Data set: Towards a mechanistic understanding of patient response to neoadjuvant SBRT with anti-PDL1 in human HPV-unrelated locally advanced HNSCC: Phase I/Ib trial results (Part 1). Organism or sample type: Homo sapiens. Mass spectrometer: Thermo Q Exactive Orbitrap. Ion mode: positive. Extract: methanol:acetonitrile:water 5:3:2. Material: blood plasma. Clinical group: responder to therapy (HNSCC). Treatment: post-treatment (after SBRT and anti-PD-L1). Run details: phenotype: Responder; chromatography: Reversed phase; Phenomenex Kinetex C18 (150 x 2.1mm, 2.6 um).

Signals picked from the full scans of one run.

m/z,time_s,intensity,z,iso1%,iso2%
261.037,42,9.8e4,-,-,-
382.865,42,8.9e4,-,-,-
116.011,42,8.4e4,-,-,-
594.157,42,6.1e4,-,-,-
345.962,42,6.0e4,-,-,-
274.092,42,4.8e4,-,-,-
224.067,42,4.7e4,-,-,-
170.958,42,4.2e4,-,-,-
81.018,42,1.1e5,-,-,-
288.003,42,5.9e4,-,-,-
122.060,42,4.6e4,-,-,-
183.996,42,4.5e4,-,-,-
153.127,42,4.4e4,-,-,-
162.076,43,1.9e5,-,-,-
84.058,43,1.3e5,-,-,-
154.086,43,9.5e4,-,-,-
267.012,43,8.9e4,-,-,-
593.157,43,7.5e4,-,-,-
128.107,43,5.8e4,-,-,-
75.045,43,5.5e4,-,-,-
323.980,43,2.6e5,-,-,-
218.984,43,2.5e5,-,-,-
156.984,43,2.1e5,-,-,-
97.077,43,1.7e5,-,-,-
205.118,43,1.5e5,-,-,-
373.097,43,1.5e5,-,-,-
198.010,43,1.3e5,-,-,-
359.957,43,1.2e5,-,-,-
385.980,43,1.1e5,-,-,-
174.149,43,1.1e5,-,-,-
187.071,43,1.1e5,-,-,-
519.138,43,9.8e4,-,-,-
125.082,43,9.3e4,-,-,-
446.120,43,9.3e4,-,-,-
325.977,43,9.3e4,-,-,-
262.139,43,6.9e4,-,-,-
337.996,43,6.3e4,-,-,-
213.185,43,6.0e4,-,-,-
177.958,43,5.8e4,-,-,-
212.043,43,5.6e4,-,-,-
317.056,43,5.5e4,-,-,-
447.117,43,5.4e4,-,-,-
443.986,43,5.4e4,-,-,-
407.962,43,5.3e4,-,-,-
111.092,43,5.2e4,-,-,-
361.954,43,5.1e4,-,-,-
263.123,43,5.0e4,-,-,-
275.934,43,5.0e4,-,-,-
201.087,43,4.7e4,-,-,-
200.201,43,4.6e4,-,-,-
667.175,43,4.4e4,-,-,-
186.062,43,4.3e4,-,-,-
193.122,43,4.3e4,-,-,-
211.169,43,4.2e4,-,-,-
200.007,43,3.6e4,-,-,-
181.999,43,3.6e4,-,-,-
192.069,43,3.5e4,-,-,-
225.185,43,3.1e4,-,-,-
100.989,43,8.5e4,-,-,-
138.043,43,4.6e4,-,-,-
200.128,43,4.2e4,-,-,-
73.029,43,3.3e4,-,-,-
137.071,43,3.0e4,-,-,-
142.123,43,2.8e4,-,-,-
160.060,44,4.5e4,-,-,-
84.056,44,1.9e5,-,-,-
182.103,44,1.0e5,-,-,-
141.055,44,3.8e4,-,-,-
85.040,44,3.4e4,-,-,-
201.073,44,2.8e4,-,-,-
113.096,44,2.5e4,-,-,-
197.153,44,4.1e4,-,-,-
120.012,44,4.0e4,-,-,-
357.066,44,3.0e4,-,-,-
127.058,44,2.5e4,-,-,-
237.221,45,2.6e4,-,-,-
101.080,45,2.3e4,-,-,-
253.216,45,3.2e4,-,-,-
211.133,45,2.5e4,-,-,-
315.079,45,7.6e4,-,-,-
292.113,45,4.6e4,-,-,-
168.102,45,2.8e4,-,-,-
141.102,45,2.6e4,-,-,-
314.095,46,9.1e4,-,-,-
129.046,46,6.2e4,-,-,-
215.066,46,5.8e4,-,-,-
150.038,46,3.0e4,-,-,-
209.153,46,2.8e4,-,-,-
165.091,46,2.8e4,-,-,-
175.086,46,2.7e4,-,-,-
215.164,46,2.5e4,-,-,-
185.153,46,4.0e4,-,-,-
179.106,46,2.8e4,-,-,-
194.081,46,2.8e4,-,-,-
359.028,46,2.1e4,-,-,-
117.103,47,7.7e4,-,-,-
135.117,47,2.5e4,-,-,-
201.052,47,2.9e4,-,-,-
235.169,47,2.6e4,-,-,-
657.226,47,2.6e4,-,-,-
163.112,47,2.5e4,-,-,-
201.148,47,2.7e4,-,-,-
713.066,48,5.5e4,-,-,-
109.029,48,2.9e4,-,-,-
181.999,48,2.7e4,-,-,-
338.050,48,6.8e4,-,-,-
715.063,48,4.6e4,-,-,-
179.040,48,4.0e4,-,-,-
150.055,48,2.0e4,-,-,-
711.069,49,6.2e4,-,-,-
340.047,49,5.7e4,-,-,-
146.053,49,4.3e4,-,-,-
343.005,49,3.7e4,-,-,-
177.043,49,3.3e4,-,-,-
149.026,49,2.6e4,-,-,-
140.034,49,2.6e4,-,-,-
133.968,49,5.5e4,-,-,-
169.097,49,1.3e5,-,-,-
89.072,49,4.1e4,-,-,-
137.079,49,3.9e4,-,-,-
204.063,49,3.6e4,-,-,-
113.024,49,3.4e4,-,-,-
71.050,49,2.4e4,-,-,-
226.128,50,2.1e5,-,-,-
231.084,50,2.0e5,-,-,-
204.087,50,9.4e4,-,-,-
189.959,50,8.0e4,-,-,-
349.054,50,7.2e4,-,-,-
180.086,50,7.0e4,-,-,-
168.961,50,6.9e4,-,-,-
220.953,50,5.2e4,-,-,-
173.117,50,4.6e4,-,-,-
152.032,50,4.5e4,-,-,-
245.063,50,4.4e4,-,-,-
181.053,50,3.9e4,-,-,-
403.968,50,3.2e4,-,-,-
97.534,50,3.1e4,-,-,-
166.943,50,3.0e4,-,-,-
159.102,50,2.9e4,-,-,-
406.138,50,2.7e4,-,-,-
192.000,50,2.7e4,-,-,-
231.061,50,2.6e4,-,-,-
192.069,50,2.4e4,-,-,-
200.092,50,2.4e4,-,-,-
121.065,50,2.2e4,-,-,-
174.034,50,7.3e4,-,-,-
205.029,50,5.7e4,-,-,-
202.029,50,5.4e4,-,-,-
230.982,50,5.2e4,-,-,-
147.044,50,4.9e4,-,-,-
176.030,50,4.0e4,-,-,-
140.987,50,3.3e4,-,-,-
191.956,50,3.0e4,-,-,-
121.101,50,2.9e4,-,-,-
233.982,51,3.6e4,-,-,-
159.065,51,2.1e4,-,-,-
193.034,51,2.7e5,-,-,-
129.018,51,2.0e5,-,-,-
147.029,51,1.7e5,-,-,-
236.998,51,1.5e5,-,-,-
175.024,51,1.3e5,-,-,-
230.990,51,8.5e4,-,-,-
139.003,51,7.7e4,-,-,-
281.922,51,6.8e4,-,-,-
119.049,51,5.5e4,-,-,-
111.008,51,5.0e4,-,-,-
322.949,51,3.3e4,-,-,-
164.070,51,3.0e4,-,-,-
153.055,51,2.6e4,-,-,-
149.940,51,2.5e4,-,-,-
335.977,51,5.4e4,-,-,-
462.175,51,5.3e4,-,-,-
190.987,51,5.1e4,-,-,-
291.951,51,4.9e4,-,-,-
157.013,51,4.6e4,-,-,-
272.007,51,3.6e4,-,-,-
242.982,53,2.3e5,-,-,-
87.100,53,1.1e5,-,-,-
162.058,53,6.2e4,-,-,-
219.966,53,4.0e4,-,-,-
170.981,53,2.8e4,-,-,-
168.016,53,2.3e4,-,-,-
762.178,53,2.5e4,-,-,-
184.003,54,2.9e4,-,-,-
237.221,55,2.5e4,-,-,-
133.097,55,2.3e4,-,-,-
109.065,55,2.4e4,-,-,-
199.046,56,8.0e4,-,-,-
168.013,56,8.0e4,-,-,-
73.066,56,4.3e4,-,-,-
196.008,56,3.3e4,-,-,-
151.950,56,2.9e4,-,-,-
100.012,56,2.7e4,-,-,-
198.112,56,2.4e4,-,-,-
159.102,56,2.1e4,-,-,-
214.003,56,1.1e5,-,-,-
190.979,56,8.7e4,-,-,-
192.976,56,4.8e4,-,-,-
82.066,56,3.0e4,-,-,-
201.148,56,2.7e4,-,-,-
